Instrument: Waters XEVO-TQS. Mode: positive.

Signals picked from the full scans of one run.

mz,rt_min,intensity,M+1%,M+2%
304.036,15.65,1.3e8,-,-
303.716,15.65,1.3e8,-,-
303.972,15.65,1.3e8,-,-
303.908,15.65,1.3e8,-,-
303.780,15.65,1.3e8,-,-
303.844,15.65,1.3e8,-,-
331.623,15.65,1.3e8,-,-
305.188,15.65,1.3e8,-,-
305.252,15.65,1.3e8,-,-
305.124,15.65,1.3e8,-,-
305.316,15.65,1.3e8,-,-
304.996,15.65,1.3e8,-,-
304.548,15.65,1.3e8,-,-
303.652,15.65,1.3e8,-,-
305.060,15.65,1.3e8,-,-
304.932,15.65,1.2e8,-,-
305.380,15.65,1.2e8,-,-
333.607,15.65,1.2e8,-,-
304.868,15.65,1.1e8,-,-
304.740,15.65,1.0e8,-,-
304.804,15.65,1.0e8,-,-
305.444,15.65,9.6e7,-,-
304.676,15.65,9.3e7,-,-
304.612,15.65,9.2e7,-,-
334.183,15.65,7.9e7,-,-
333.671,15.65,7.7e7,-,-
334.055,15.65,7.6e7,-,-
334.311,15.65,7.3e7,-,-
334.119,15.65,7.3e7,-,-
334.375,15.65,7.1e7,-,-
334.247,15.65,7.0e7,-,-
305.508,15.65,6.7e7,-,-
333.991,15.65,6.7e7,-,-
333.863,15.65,6.7e7,-,-
333.927,15.65,6.5e7,-,-
333.735,15.65,6.4e7,-,-
333.799,15.65,6.0e7,-,-
303.588,15.65,5.8e7,-,-
334.439,15.65,5.5e7,-,-
331.559,15.65,5.1e7,-,-
334.503,15.65,4.0e7,-,-
334.567,15.65,2.9e7,-,-
348.072,15.65,2.6e7,-,-
348.200,15.65,2.6e7,-,-
348.328,15.65,2.3e7,-,-
239.967,15.65,1.8e7,-,-
240.287,15.65,1.7e7,-,-
240.351,15.65,1.7e7,-,-
240.223,15.65,1.7e7,-,-
240.031,15.65,1.5e7,-,-
240.415,15.65,1.2e7,-,-
347.688,15.65,1.1e7,-,-
376.170,15.65,1.1e7,-,-
240.479,15.65,9.2e6,-,-
376.362,15.65,8.5e6,-,-
360.361,15.70,1.3e8,-,-
360.297,15.70,1.3e8,-,-
360.233,15.70,1.3e8,-,-
360.425,15.70,1.3e8,-,-
360.169,15.70,1.3e8,-,-
360.041,15.70,1.3e8,-,-
359.977,15.70,1.3e8,-,-
359.913,15.70,1.3e8,-,-
360.489,15.70,1.3e8,-,-
360.105,15.70,1.3e8,-,-
359.849,15.70,1.3e8,-,-
359.785,15.70,1.3e8,-,-
359.721,15.70,1.3e8,-,-
360.553,15.70,1.3e8,-,-
361.193,15.70,1.0e8,-,-
361.257,15.70,1.0e8,-,-
361.065,15.70,9.4e7,-,-
361.001,15.70,9.1e7,-,-
360.617,15.70,9.1e7,-,-
361.129,15.70,9.1e7,-,-
361.385,15.70,8.8e7,-,-
359.657,15.70,8.8e7,-,-
361.321,15.70,8.6e7,-,-
360.937,15.70,8.6e7,-,-
360.873,15.70,8.2e7,-,-
360.809,15.70,8.2e7,-,-
360.681,15.70,7.5e7,-,-
360.745,15.70,7.5e7,-,-
361.449,15.70,6.8e7,-,-
361.513,15.70,5.7e7,-,-
361.577,15.70,3.7e7,-,-
361.641,15.70,2.2e7,-,-
359.593,15.70,2.1e7,-,-
362.281,15.70,1.9e7,-,-
361.833,15.70,1.8e7,-,-
362.089,15.70,1.8e7,-,-
362.153,15.70,1.8e7,-,-
361.961,15.70,1.8e7,-,-
240.095,15.70,1.7e7,-,-
362.025,15.70,1.7e7,-,-
362.217,15.70,1.7e7,-,-
362.345,15.70,1.7e7,-,-
361.705,15.70,1.6e7,-,-
361.897,15.70,1.6e7,-,-
361.769,15.70,1.6e7,-,-
362.409,15.70,1.5e7,-,-
239.775,15.70,1.2e7,-,-
117.653,15.70,9.6e6,-,-
362.537,15.70,9.1e6,-,-
338.215,15.83,2.2e7,-,-
720.838,15.83,1.4e7,-,-
720.902,15.83,1.3e7,-,-
720.710,15.83,8.7e6,-,-
337.959,15.88,2.2e7,-,-
338.343,15.88,2.0e7,-,-
721.286,15.88,1.6e7,-,-
338.471,15.88,1.6e7,-,-
721.158,15.88,1.6e7,-,-
721.030,15.88,1.5e7,-,-
720.966,15.88,1.5e7,-,-
337.767,15.88,1.5e7,-,-
721.094,15.88,1.5e7,-,-
721.222,15.88,1.4e7,-,-
721.350,15.88,1.3e7,-,-
721.414,15.88,1.1e7,-,-
721.478,15.88,1.1e7,-,-
720.774,15.88,1.1e7,-,-
338.151,15.93,2.5e7,-,-
338.023,15.93,2.2e7,-,-
338.279,15.93,2.2e7,-,-
338.087,15.93,2.0e7,-,-
337.831,15.93,2.0e7,-,-
338.407,15.93,1.9e7,-,-
337.895,15.93,1.9e7,-,-
337.703,15.93,1.4e7,-,-
338.535,15.93,1.2e7,-,-
339.047,15.93,9.2e6,-,-
339.239,15.93,8.7e6,-,-
182.043,16.09,2.8e7,-,-
182.107,16.09,2.7e7,-,-
181.915,16.09,2.5e7,-,-
182.171,16.09,2.4e7,-,-
181.851,16.09,2.2e7,-,-
182.299,16.09,2.2e7,-,-
181.979,16.09,2.2e7,-,-
181.787,16.09,2.1e7,-,-
182.235,16.09,2.1e7,-,-
182.363,16.09,1.9e7,-,-
181.723,16.09,1.8e7,-,-
181.659,16.09,1.5e7,-,-
514.165,16.20,9.2e6,-,-
514.357,16.20,8.5e6,-,-
514.229,16.25,1.0e7,-,-
514.293,16.25,9.1e6,-,-
178.586,16.30,1.1e7,-,-
178.906,16.35,1.4e7,-,-
178.714,16.35,1.3e7,-,-
421.742,16.35,8.7e6,-,-
177.882,16.41,2.4e7,-,-
178.138,16.41,2.3e7,-,-
178.202,16.41,2.3e7,-,-
177.818,16.41,2.1e7,-,-
177.690,16.41,1.7e7,-,-
179.034,16.41,1.6e7,-,-
178.330,16.41,1.6e7,-,-
177.626,16.41,1.5e7,-,-
179.162,16.41,1.4e7,-,-
179.098,16.41,1.4e7,-,-
177.562,16.41,1.1e7,-,-
177.946,16.46,2.2e7,-,-
177.754,16.46,2.1e7,-,-
178.970,16.46,1.4e7,-,-
178.650,16.46,1.2e7,-,-
179.226,16.46,1.1e7,-,-
178.522,16.46,1.0e7,-,-
178.074,16.51,2.4e7,-,-
178.010,16.51,2.2e7,-,-
178.266,16.51,1.9e7,-,-
178.394,16.51,1.0e7,-,-
178.778,16.57,1.4e7,-,-
422.062,16.57,9.0e6,-,-
178.842,16.62,1.3e7,-,-
421.998,16.62,1.0e7,-,-
422.190,17.41,8.6e6,-,-
385.899,17.52,9.5e6,-,-
385.963,17.52,9.1e6,-,-
358.633,17.52,8.9e6,-,-
358.953,17.57,1.1e7,-,-
374.890,17.57,9.3e6,-,-
358.825,17.62,1.1e7,-,-
315.109,17.62,8.5e6,-,-
359.081,17.67,1.0e7,-,-
359.145,17.67,9.5e6,-,-
358.761,17.73,1.0e7,-,-
385.771,17.73,9.7e6,-,-
287.075,17.73,8.8e6,-,-
358.697,17.78,8.8e6,-,-
385.643,17.78,8.6e6,-,-
275.042,17.83,1.9e7,-,-
346.216,17.83,1.7e7,-,-
359.017,17.83,9.5e6,-,-
358.889,17.88,1.0e7,-,-
347.048,17.88,1.0e7,-,-
386.027,17.88,9.8e6,-,-
385.707,17.88,9.3e6,-,-
